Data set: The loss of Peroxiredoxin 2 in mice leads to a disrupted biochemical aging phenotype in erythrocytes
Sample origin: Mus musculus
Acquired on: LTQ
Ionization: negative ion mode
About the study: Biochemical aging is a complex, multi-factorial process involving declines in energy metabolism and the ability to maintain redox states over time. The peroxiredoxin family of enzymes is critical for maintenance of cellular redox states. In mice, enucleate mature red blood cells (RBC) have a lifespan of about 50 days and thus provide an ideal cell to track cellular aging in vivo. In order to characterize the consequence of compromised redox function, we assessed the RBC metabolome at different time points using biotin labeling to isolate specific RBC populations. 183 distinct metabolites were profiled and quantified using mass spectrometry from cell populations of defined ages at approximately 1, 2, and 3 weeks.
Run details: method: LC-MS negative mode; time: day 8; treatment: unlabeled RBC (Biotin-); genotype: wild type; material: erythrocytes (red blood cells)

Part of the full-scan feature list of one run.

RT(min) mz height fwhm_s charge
4.92 189.5 1.5e6 2 -
4.92 188.5 1.9e5 2 -
4.92 236.1 6.2e4 2 1
4.93 257.2 2.6e4 2 -
4.93 187.3 1.6e4 4 -
4.95 171.2 6.9e4 2 -
4.96 297.2 1.9e4 2 -
5.00 645.0 2.9e4 2 1
5.01 339.2 2.2e4 2 1
5.01 474.7 8.1e4 2 1
5.01 412.9 3.5e4 2 1
5.04 257.2 2.7e4 2 1
5.06 407.3 1.1e5 2 1
5.06 211.1 2.2e4 2 -
5.07 279.2 7.5e4 2 -
5.07 271.2 5.4e4 2 1
5.08 339.2 6.1e4 2 1
5.10 377.7 3.3e4 2 -
5.10 316.2 1.8e4 3 -
5.11 338.8 2.1e5 2 1
5.12 277.2 5.1e5 2 1
5.12 194.1 3.9e4 2 1
5.12 338.1 3.7e4 2 -
5.14 249.2 1.8e5 2 1
5.14 310.8 1.4e5 2 1
5.14 149.2 4.7e4 3 -
5.14 263.2 2.1e4 2 -
5.15 742.2 3.8e4 2 1
5.15 301.1 1.8e4 3 1
5.16 376.0 1.8e4 1 -
5.16 818.1 1.8e4 15 -
5.16 362.8 3.0e4 3 -
5.17 367.3 5.8e4 2 1
5.17 106.1 1.8e4 6 -
5.20 463.6 2.2e4 2 -
5.20 402.2 2.0e4 2 -
5.21 222.4 1.7e4 2 -
5.21 199.2 2.8e5 2 1
5.21 381.3 2.8e5 2 1
5.21 404.2 1.6e4 2 -
5.22 330.7 2.4e4 3 -
5.22 367.3 1.7e4 2 -
5.23 235.2 3.3e4 2 1
5.24 646.1 1.6e5 2 1
5.24 632.1 3.5e4 2 1
5.25 455.3 2.8e4 3 -
5.26 456.6 2.8e5 2 1
5.26 412.7 5.2e4 2 1
5.26 395.3 2.8e4 3 -
5.26 417.2 2.7e4 2 -
5.26 453.2 1.9e4 2 -
5.26 357.1 3.4e4 5 -
5.26 227.2 3.4e4 4 -
5.26 265.3 2.9e4 2 -
5.26 250.5 2.8e4 2 -
5.26 397.3 2.7e4 2 -
5.26 254.6 2.5e4 17 -
5.26 358.2 1.7e4 2 -
5.27 297.3 8.6e4 3 1
5.27 296.4 5.4e4 2 -
5.27 356.6 1.9e4 3 -
5.28 225.3 3.7e4 2 -
5.28 273.2 2.7e4 2 -
5.28 175.1 2.3e4 5 -
5.28 286.3 1.6e4 2 -
5.29 213.2 2.8e7 2 1
5.29 428.0 3.4e5 2 1
5.29 258.9 2.7e5 2 -
5.29 426.1 2.3e5 2 -
5.29 259.9 1.0e5 2 -
5.29 328.3 6.1e4 3 1
5.29 274.0 4.0e4 2 -
5.29 303.4 3.1e4 2 -
5.29 119.2 3.0e4 2 -
5.29 832.1 2.6e4 2 -
5.29 340.2 2.2e4 2 -
5.29 343.5 2.0e4 3 -
5.29 501.1 1.8e4 2 -
5.29 764.5 1.8e4 2 -
5.29 181.2 1.6e4 2 -
5.30 310.3 5.4e4 1 -
5.30 338.2 3.6e4 2 -
5.30 447.4 1.8e4 4 -
5.30 338.9 1.5e5 2 -
5.30 299.3 1.2e5 2 -
5.30 399.1 4.2e4 3 -
5.30 400.2 2.1e4 3 1
5.30 547.8 1.7e4 2 1
5.31 359.2 5.8e4 2 1
5.31 384.5 2.3e4 3 -
5.31 460.5 2.2e4 2 -
5.32 385.2 1.3e5 2 1
5.32 409.4 5.5e4 3 1
5.32 383.1 3.2e4 2 -
5.32 311.3 1.9e5 2 1
5.32 372.7 7.3e4 2 1
5.32 324.4 4.7e4 2 -
5.32 364.3 2.3e4 3 -
5.34 239.3 3.8e4 2 1
5.34 275.2 2.6e4 2 -
5.34 423.4 2.3e4 2 -
5.34 189.3 1.8e4 3 -
5.34 254.5 1.3e7 2 1
5.34 253.6 5.8e6 1 -
5.34 252.6 1.1e6 1 -
5.34 508.3 3.3e5 1 -
5.34 300.2 1.8e5 1 -
5.34 507.3 1.7e5 3 -
5.34 421.3 7.6e4 1 1
5.34 250.5 6.1e4 2 -
5.34 459.3 1.7e4 3 -
5.34 871.1 1.6e4 2 1
5.35 509.2 3.6e5 3 1
5.35 251.5 1.9e5 2 -
5.35 482.2 5.1e4 2 -
5.35 468.1 4.3e4 2 -
5.35 467.2 1.9e4 2 -
5.35 249.3 1.9e4 3 -
5.35 323.3 1.8e4 5 -
5.35 505.7 1.8e4 3 -
5.35 227.3 1.6e6 2 1
5.35 291.3 1.5e5 2 1
5.35 353.9 3.3e4 2 -
5.35 455.1 2.6e4 2 1
5.35 285.3 2.3e4 3 -
5.35 873.5 2.2e4 2 -
5.35 497.4 1.8e4 2 1
5.35 321.4 1.6e4 3 -
5.36 277.2 1.8e5 2 1
5.36 372.3 2.1e4 2 -
5.36 373.2 1.8e4 3 -
5.36 516.6 1.7e4 2 -
5.37 301.3 2.5e5 2 -
5.37 248.2 2.4e4 2 -
5.37 325.2 2.4e5 2 1
5.37 386.8 6.0e4 2 1
5.38 568.2 6.0e4 1 1
5.38 293.3 3.5e4 9 -
5.38 355.0 1.8e4 6 -
5.38 437.4 1.7e4 5 -
5.38 457.3 1.6e4 2 -
5.39 544.2 1.3e5 1 1
5.39 619.4 5.4e4 1 1
5.39 453.4 1.9e4 2 -
5.40 253.3 5.8e5 2 -
5.40 305.3 1.2e5 3 1
5.40 270.4 5.8e4 1 -
5.40 366.7 5.3e4 2 -
5.40 271.4 3.5e4 3 1
5.40 531.4 2.3e4 2 -
5.41 507.3 2.8e4 1 1
5.41 417.6 1.9e4 2 -
5.42 241.3 8.1e5 2 1
5.42 327.3 3.6e5 1 1
5.42 372.7 2.9e4 3 -
5.42 406.5 2.1e4 7 -
5.42 287.0 2.0e4 2 1
5.42 481.3 3.6e5 1 1
5.42 348.6 3.2e4 2 -
5.42 606.4 2.4e4 2 -
5.42 420.6 1.7e4 3 -
5.42 344.3 1.7e4 3 -
5.43 303.3 1.3e6 2 1
5.43 279.3 9.1e5 1 1
5.43 339.3 1.5e5 2 1
5.43 394.3 1.2e5 1 1
5.43 396.3 5.8e4 2 1
5.43 343.2 4.2e4 2 -
5.43 349.2 3.9e4 2 1
5.43 401.1 2.3e4 5 -
5.43 429.5 2.3e4 4 -
5.43 432.1 1.8e4 2 -
5.44 808.4 7.6e4 9 1
5.44 330.5 4.9e4 5 -
5.44 439.3 3.5e4 2 1
5.44 315.2 1.8e4 3 -
5.44 337.3 1.6e4 3 -
5.44 400.1 1.7e4 2 -
5.45 267.3 1.5e5 2 1
5.45 471.3 2.1e4 2 -
5.45 329.3 1.2e5 2 -
5.45 509.3 4.1e4 2 -
5.45 557.3 2.2e4 3 -
5.45 320.5 2.1e4 4 -
5.45 650.6 2.0e4 2 -
5.45 291.1 1.7e4 3 -
5.46 288.9 4.5e4 1 -
5.47 286.5 8.4e5 1 1
5.47 285.5 2.1e5 1 -
5.47 489.3 1.5e5 1 1
5.47 284.4 5.2e4 2 -
5.47 305.3 1.3e5 2 1
5.47 221.3 5.5e4 2 1
5.47 381.3 3.2e4 3 -
5.47 522.2 2.8e4 2 1
5.47 300.3 2.7e4 1 -
5.48 510.3 1.1e5 2 -
5.48 512.1 9.7e4 2 1
5.48 402.4 3.9e4 2 -
5.48 229.2 3.8e4 2 -
5.48 447.5 3.3e4 13 -
5.48 355.3 2.2e4 3 -
5.48 876.5 1.9e4 5 -
5.48 884.7 1.8e4 5 -
5.48 468.6 1.7e4 1 -
5.48 255.3 8.3e6 2 1
5.48 473.3 1.4e6 2 1
5.48 302.0 3.2e4 2 -
5.48 375.3 1.6e4 3 -
5.49 534.7 1.1e5 2 -
5.49 439.3 1.8e4 2 -
5.49 536.4 1.7e4 3 1
5.51 232.3 1.0e5 2 1
5.51 792.5 2.3e4 11 1
5.51 423.2 2.0e4 5 -
5.51 281.3 2.4e6 2 1
5.51 562.8 3.5e4 1 1
5.52 297.3 5.8e4 5 -
5.52 243.3 2.6e4 2 -
5.52 883.7 2.0e4 7 -
5.52 269.3 3.4e5 2 1
5.52 403.4 8.5e4 15 -
5.52 198.1 3.0e4 59 -
5.53 331.3 3.7e5 2 1
5.53 351.3 2.5e5 3 1
5.53 760.6 2.8e4 13 -
5.53 718.6 2.0e4 5 -
5.54 302.5 4.1e5 1 1
5.54 301.6 1.2e5 1 -
5.54 359.3 4.9e4 2 1
5.54 300.4 2.1e4 3 -
5.54 246.2 5.3e4 2 1
5.54 347.4 2.6e4 18 -
5.54 459.4 1.8e4 4 1
5.55 311.4 2.7e4 8 -
5.56 307.3 1.4e5 2 1
5.56 759.6 4.3e4 10 -
5.56 559.5 3.8e4 7 1
5.56 248.3 9.7e4 2 1
5.56 794.5 2.1e4 6 -
5.57 445.4 1.6e5 14 -
5.57 524.3 3.8e4 3 -
5.57 790.5 1.7e4 4 -
5.57 208.2 1.7e4 2 -
5.57 205.2 5.0e5 2 1
5.57 339.3 4.3e4 2 1
5.57 295.4 3.0e4 4 -
5.57 793.9 2.9e4 5 -
5.57 314.6 2.8e4 2 -
5.57 200.2 1.7e4 17 -
5.58 500.3 1.1e5 2 1
5.59 345.3 2.9e5 15 1
5.59 446.4 6.0e4 13 -
5.59 357.2 1.8e4 2 -
5.59 525.3 1.7e4 4 -
5.59 373.3 1.7e4 8 -
5.59 874.6 4.1e4 9 -
5.60 123.1 4.7e4 14 -
5.60 794.1 4.2e4 3 -
5.60 808.0 4.0e4 5 -
5.61 416.3 4.8e4 2 -
5.61 394.0 2.9e4 2 -
5.61 412.1 2.8e4 3 -
5.61 528.3 2.8e4 2 1
5.61 791.9 2.8e4 2 -
5.61 721.7 2.5e4 2 -
5.61 665.3 2.4e4 3 -
5.61 533.3 2.2e4 2 -
5.61 378.3 2.0e4 3 -
5.61 392.7 1.7e4 9 -
5.61 182.2 1.6e4 2 -
5.61 318.6 2.7e7 2 1
5.61 637.4 5.0e6 2 1
5.61 363.5 2.5e5 4 -
5.61 634.8 1.2e5 2 -
5.61 634.1 8.6e4 3 -
5.61 379.2 4.2e4 2 -
5.61 113.1 3.3e4 77 -
5.61 650.4 3.0e4 2 1
5.61 740.5 2.3e4 3 1
5.61 483.3 2.2e4 1 -
5.61 187.2 2.0e4 3 -
5.61 443.4 2.0e4 3 -
5.61 280.5 1.9e4 2 -
5.61 354.5 1.9e4 3 -
5.61 662.0 1.9e4 2 -
5.61 884.2 1.6e4 3 -
5.62 317.8 8.8e6 2 -
5.62 636.5 2.4e6 2 -
5.62 316.8 9.1e5 2 -
5.62 635.4 6.8e5 2 -
5.62 364.3 5.6e5 2 1
5.62 363.1 1.8e5 3 -
5.62 315.6 9.3e4 2 -
5.62 402.3 5.0e4 1 -
5.62 764.5 3.8e4 3 1
5.62 573.2 3.1e4 2 -
5.62 431.3 2.9e4 3 -
5.62 439.2 2.6e4 2 1
5.62 428.1 2.5e4 2 -
5.62 441.4 2.4e4 2 -
5.62 417.4 2.4e4 13 -
5.62 878.3 1.9e4 3 1
5.62 338.2 1.8e4 3 -
5.62 410.3 1.8e4 3 -
5.62 438.4 1.8e4 1 -
5.63 500.3 1.3e5 2 1
5.63 664.4 4.9e4 2 -
5.63 362.4 3.0e4 2 -
5.63 532.2 2.1e4 3 -
5.63 804.3 1.6e4 5 -
5.63 482.5 1.6e4 3 -
5.63 601.3 8.7e4 4 -
5.63 836.6 2.0e4 2 -
5.63 762.7 1.7e4 7 -
5.63 152.1 1.6e4 5 -
5.64 602.2 2.1e5 2 1
5.64 566.7 8.4e4 2 -
5.65 283.3 6.2e6 2 1
5.65 567.9 8.8e4 2 -
5.65 328.4 3.6e4 3 -
5.65 469.2 3.3e4 2 1
5.65 179.1 2.5e4 48 -
5.65 328.9 1.1e5 2 1
5.65 820.2 2.7e4 11 -
5.66 789.5 3.4e4 16 -
5.66 183.2 2.4e4 50 -
5.66 872.9 2.0e4 3 -
5.67 807.5 2.8e4 2 -
5.67 106.2 2.6e4 4 -
5.67 548.2 1.9e4 1 -
5.67 222.2 1.7e4 2 -
5.68 112.1 2.6e5 212 -
5.68 331.3 1.7e5 33 -
5.68 309.4 6.1e4 2 1
5.68 808.1 5.7e4 9 1
5.68 359.4 2.0e4 10 -
5.68 821.3 1.7e4 13 -
5.69 786.5 2.6e4 8 -
5.69 172.3 3.5e4 31 -
5.69 738.5 2.7e4 10 -
5.69 423.3 1.8e4 13 -
5.70 834.6 4.7e4 14 1
5.70 528.3 3.9e4 2 -
5.70 453.3 3.9e4 2 1
5.71 496.9 6.2e4 2 1
5.71 469.0 2.3e4 2 -
5.71 496.2 2.3e4 2 -
5.71 514.2 2.1e4 2 -
5.71 620.6 2.3e4 32 -
5.73 445.4 1.4e5 39 -
5.73 333.4 3.2e4 14 -
5.73 334.6 2.6e4 2 -
5.73 406.5 2.2e4 27 -
5.73 229.2 1.6e4 15 -
5.73 219.3 1.8e5 3 1
5.73 857.1 3.2e4 14 -
5.73 843.2 1.7e4 14 -
5.74 332.4 4.8e4 22 -
5.74 760.6 3.4e4 29 -
5.74 807.4 2.5e4 3 -
5.74 355.3 2.5e4 2 -
5.75 528.3 3.1e4 2 1
5.75 649.7 2.4e4 42 -
5.75 859.5 2.2e4 6 -
5.75 405.4 2.1e4 36 -
5.76 297.3 4.7e4 2 -
5.76 717.5 3.0e4 38 -
5.76 452.4 2.1e4 2 -
5.77 810.4 1.5e5 6 1
5.77 842.1 3.5e4 12 -
5.77 293.3 3.2e4 2 1
5.77 836.0 1.9e4 5 1
5.77 559.5 4.1e4 38 -
5.77 594.0 3.0e4 2 1
5.78 245.3 3.0e4 2 -
5.78 856.0 6.7e4 14 -
5.78 788.5 2.4e4 11 -
5.79 560.6 2.3e4 38 -
5.79 328.6 2.0e4 6 -
5.80 329.2 2.2e4 6 -
5.80 835.4 1.8e4 3 -
5.81 186.1 4.4e4 48 -
5.81 478.3 4.3e4 2 1
5.81 149.2 2.4e4 53 -
5.81 536.5 2.6e4 12 -
5.81 372.7 2.6e4 8 -
5.81 528.4 2.0e4 2 -
5.82 710.8 4.0e4 2 1
5.82 618.0 2.4e4 2 -
5.83 106.2 2.9e4 4 -
5.84 345.4 3.0e5 38 -
5.84 766.5 1.7e4 11 -
5.84 594.0 3.6e4 2 1
5.84 790.6 2.3e4 39 -
5.84 406.3 1.6e4 5 -
5.85 350.6 6.6e4 2 1
5.85 580.1 2.4e4 3 1
5.85 349.6 1.8e4 2 -
5.86 835.9 3.3e4 2 -
